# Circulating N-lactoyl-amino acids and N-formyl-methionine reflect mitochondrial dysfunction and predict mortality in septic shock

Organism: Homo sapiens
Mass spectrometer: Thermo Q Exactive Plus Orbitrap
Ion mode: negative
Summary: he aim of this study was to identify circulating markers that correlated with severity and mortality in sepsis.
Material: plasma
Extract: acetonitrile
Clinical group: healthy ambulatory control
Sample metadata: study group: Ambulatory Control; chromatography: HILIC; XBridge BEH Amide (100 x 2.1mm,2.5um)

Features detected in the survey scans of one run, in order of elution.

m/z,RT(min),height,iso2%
146.061,4.14,9.1e4,-
286.772,4.14,8.7e4,-
207.077,4.16,6.0e5,-
89.034,4.16,5.8e5,-
92.044,4.16,4.2e5,-
262.987,4.16,3.5e5,-
205.078,4.16,3.4e5,-
117.056,4.16,3.2e5,-
359.081,4.16,2.4e5,-
144.045,4.16,2.0e5,-
489.270,4.16,1.7e5,-
148.980,4.16,9.0e4,-
202.068,4.18,5.5e5,-
147.066,4.18,4.4e5,-
200.061,4.18,4.4e5,-
203.072,4.18,2.8e5,-
627.375,4.18,1.4e5,-
287.990,4.20,1.4e5,-
152.035,4.20,1.3e5,-
244.094,4.20,1.1e5,-
375.920,4.20,1.0e5,-
317.962,4.20,9.9e4,-
130.082,4.22,4.1e5,-
221.006,4.22,2.9e5,-
287.058,4.22,2.9e5,-
130.136,4.22,1.9e5,-
302.996,4.22,1.3e5,-
267.020,4.22,1.1e5,-
304.994,4.22,1.0e5,-
247.063,4.22,8.5e4,-
280.071,4.22,8.3e4,-
160.842,4.22,8.2e4,-
137.892,4.22,7.8e4,-
250.073,4.22,6.7e4,-
315.965,4.22,6.0e4,-
123.020,4.22,4.1e4,-
133.051,4.24,7.5e5,-
116.072,4.24,5.8e5,-
129.019,4.24,4.2e5,-
190.072,4.24,3.7e5,-
